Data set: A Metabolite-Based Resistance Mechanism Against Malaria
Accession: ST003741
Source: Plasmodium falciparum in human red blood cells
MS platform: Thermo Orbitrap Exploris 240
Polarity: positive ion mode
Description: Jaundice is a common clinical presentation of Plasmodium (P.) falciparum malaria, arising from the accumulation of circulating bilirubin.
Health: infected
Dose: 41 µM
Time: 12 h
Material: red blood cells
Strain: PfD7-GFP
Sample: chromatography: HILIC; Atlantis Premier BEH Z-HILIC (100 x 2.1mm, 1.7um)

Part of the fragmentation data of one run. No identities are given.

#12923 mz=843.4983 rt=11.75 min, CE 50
strong (>30%): 789.8161 841.0974 595.5592

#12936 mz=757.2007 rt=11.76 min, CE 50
strong (>30%): 95.8615 182.8053 114.1150 308.8269

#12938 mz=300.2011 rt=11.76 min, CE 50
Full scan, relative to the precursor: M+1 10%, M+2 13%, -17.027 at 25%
strong (>30%): 195.8507 80.8470 89.0598 216.4777 67.0475 51.8706 163.5908 53.1596

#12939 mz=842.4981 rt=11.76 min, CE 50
strong (>30%): 228.4288 731.7609 94.0545 654.4675

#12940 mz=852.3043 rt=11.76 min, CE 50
strong (>30%): 110.0717 127.1340 309.7955 414.3787 90.9060 288.0546

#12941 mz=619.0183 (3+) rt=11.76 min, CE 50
strong (>30%): 406.4445 228.4217 462.9969 187.3339 280.2975

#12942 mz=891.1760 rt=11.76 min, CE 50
strong (>30%): 110.0711
medium (5-30%): 129.1023 730.6857 141.1018

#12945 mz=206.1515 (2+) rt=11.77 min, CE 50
strong (>30%): 206.1519 84.0807 58.0651
medium (5-30%): 70.0651 241.1542 60.0807 184.1564
weak (<5%): 138.0912 128.1070 195.1492 183.1487 98.0962 59.0728 240.1697 130.0858 144.1389 161.6278 189.1594 67.0543 143.1545

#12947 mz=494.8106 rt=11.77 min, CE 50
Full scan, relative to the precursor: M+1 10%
strong (>30%): 274.4375 100.8335 92.4706

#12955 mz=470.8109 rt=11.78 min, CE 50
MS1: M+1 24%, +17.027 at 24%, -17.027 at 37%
strong (>30%): 320.9223 66.0953 194.9059 55.0760 73.0726

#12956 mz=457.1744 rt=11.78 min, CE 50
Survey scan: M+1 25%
strong (>30%): 105.8032 99.6925 175.5620 256.5085 113.9352 130.8418 114.9215 224.3202

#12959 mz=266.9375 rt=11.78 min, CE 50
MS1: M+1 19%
strong (>30%): 98.9839 178.7742 94.5929 68.6165 63.6514 108.9367

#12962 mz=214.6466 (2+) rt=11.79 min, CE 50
strong (>30%): 84.0808 70.0652 294.2179 228.1700
medium (5-30%): 152.0708 90.0551 147.6129 357.2481 141.1022 235.1420 191.6443 67.0544

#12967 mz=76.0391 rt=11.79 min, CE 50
strong (>30%): 50.2969

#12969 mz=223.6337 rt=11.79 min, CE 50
strong (>30%): 70.0652 82.0150 94.0568 130.0867 54.9302 84.0810
medium (5-30%): 93.9982

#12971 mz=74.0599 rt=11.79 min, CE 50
strong (>30%): 46.0650

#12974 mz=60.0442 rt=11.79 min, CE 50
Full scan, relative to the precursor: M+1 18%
strong (>30%): 60.0443 43.0178
weak (<5%): 42.0337

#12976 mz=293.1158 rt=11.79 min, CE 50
strong (>30%): 68.5950 60.6984 115.3620

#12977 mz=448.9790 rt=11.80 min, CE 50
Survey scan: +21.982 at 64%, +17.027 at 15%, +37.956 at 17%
strong (>30%): 137.0450
medium (5-30%): 75.1103 345.4086 72.9166

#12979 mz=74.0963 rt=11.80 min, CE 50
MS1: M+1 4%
strong (>30%): 74.0964
medium (5-30%): 46.0650

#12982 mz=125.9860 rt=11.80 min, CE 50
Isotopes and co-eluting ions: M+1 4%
strong (>30%): 108.0438 58.0961 89.5705 52.2915 40.8925

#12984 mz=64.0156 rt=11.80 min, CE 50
strong (>30%): 46.8554 40.3191 46.5844

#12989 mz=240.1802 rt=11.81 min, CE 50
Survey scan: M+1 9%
strong (>30%): 153.5945 148.8577 94.6862 149.7602

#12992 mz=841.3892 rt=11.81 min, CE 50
strong (>30%): 792.4891

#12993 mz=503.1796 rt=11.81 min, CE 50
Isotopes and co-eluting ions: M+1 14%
strong (>30%): 93.0349 108.9606 70.8972 473.3418

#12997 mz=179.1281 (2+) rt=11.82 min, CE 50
strong (>30%): 84.0806 70.0650 228.1704 179.1284
medium (5-30%): 152.0704 229.1541 92.0780 67.0541 147.6124 85.0647 183.1495 60.0806 58.0650 96.0807 340.2231 169.0971 59.0729 124.0754 142.0862 141.1022 97.0887
weak (<5%): 254.1866 56.0496

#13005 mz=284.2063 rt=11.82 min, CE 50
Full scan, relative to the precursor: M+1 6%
strong (>30%): 228.4254 59.8384 173.3089 79.7076 56.0076 52.7277 109.5581

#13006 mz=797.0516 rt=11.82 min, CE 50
strong (>30%): 543.4833

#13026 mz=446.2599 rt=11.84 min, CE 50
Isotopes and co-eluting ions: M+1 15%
strong (>30%): 70.0651 294.9447 286.8953 111.9801

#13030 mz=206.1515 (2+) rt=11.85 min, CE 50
strong (>30%): 206.1517
medium (5-30%): 84.0806 58.0650 70.0651 241.1538 60.0807
weak (<5%): 184.1565 138.0914 183.1483 128.1069 59.0730 195.1488 67.0544 240.1706 144.1377 242.1593 56.0493 143.1544
